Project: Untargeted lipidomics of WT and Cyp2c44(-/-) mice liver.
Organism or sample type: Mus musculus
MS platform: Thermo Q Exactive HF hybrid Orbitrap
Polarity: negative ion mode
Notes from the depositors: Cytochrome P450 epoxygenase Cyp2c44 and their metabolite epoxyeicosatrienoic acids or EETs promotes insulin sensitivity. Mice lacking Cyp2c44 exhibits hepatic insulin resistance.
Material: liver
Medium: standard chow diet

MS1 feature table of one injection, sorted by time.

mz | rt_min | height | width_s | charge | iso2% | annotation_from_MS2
375.1668 | 1.49 | 3.8e6 | 10 | 1 | - |
317.1611 | 1.49 | 3.6e6 | 9 | 1 | - |
359.1720 | 1.49 | 3.3e6 | 10 | 1 | - |
271.1190 | 1.49 | 3.3e6 | 9 | 1 | - |
331.1406 | 1.49 | 3.3e6 | 11 | 1 | - | C15H23O8-
417.1776 | 1.49 | 3.3e6 | 12 | 1 | - |
373.1511 | 1.49 | 3.2e6 | 9 | 1 | - |
419.1933 | 1.49 | 3.0e6 | 16 | 1 | - |
345.1561 | 1.49 | 2.8e6 | 13 | 1 | - | C16H25O8-
389.1827 | 1.49 | 2.8e6 | 14 | 1 | - | C18H29O9-
319.1405 | 1.49 | 2.6e6 | 9 | 1 | - |
315.1459 | 1.49 | 2.6e6 | 10 | 1 | - |
403.1618 | 1.49 | 2.6e6 | 10 | 1 | - |
299.1144 | 1.49 | 2.5e6 | 14 | - | - | C14H19O7-
343.1405 | 1.49 | 2.4e6 | 10 | 1 | - |
391.1983 | 1.49 | 2.4e6 | 10 | 1 | - |
387.1670 | 1.49 | 2.3e6 | 12 | 1 | - |
313.1302 | 1.49 | 2.3e6 | 9 | 1 | - |
227.0928 | 1.49 | 2.3e6 | 10 | - | - | C11H15O5-
289.1298 | 1.49 | 2.2e6 | 10 | 1 | - |
375.2030 | 1.49 | 2.2e6 | 12 | 1 | - |
373.1875 | 1.49 | 2.2e6 | 16 | 1 | - |
357.1564 | 1.49 | 2.1e6 | 13 | 1 | - |
301.1300 | 1.49 | 2.1e6 | 12 | 1 | - |
401.1825 | 1.49 | 2.1e6 | 14 | 1 | - |
229.1083 | 1.49 | 2.1e6 | 10 | - | - |
333.1563 | 1.49 | 2.1e6 | 10 | 1 | - |
347.1718 | 1.49 | 1.9e6 | 13 | 1 | - |
359.1357 | 1.49 | 1.9e6 | 9 | 1 | - | C16H23O9-
241.1084 | 1.49 | 1.9e6 | 14 | - | - |
315.1096 | 1.49 | 1.8e6 | 10 | - | - |
405.1778 | 1.49 | 1.8e6 | 12 | 1 | - |
245.1032 | 1.49 | 1.8e6 | 10 | - | - | C11H17O6-
391.1624 | 1.49 | 1.7e6 | 12 | 1 | - |
329.1250 | 1.49 | 1.7e6 | 9 | - | - |
461.2039 | 1.49 | 1.7e6 | 14 | 1 | - | C21H33O11-
335.1358 | 1.49 | 1.7e6 | 8 | - | - | C14H23O9-
387.2033 | 1.49 | 1.7e6 | 14 | 1 | - |
377.1826 | 1.49 | 1.7e6 | 10 | - | - |
447.1880 | 1.49 | 1.7e6 | 13 | 1 | - |
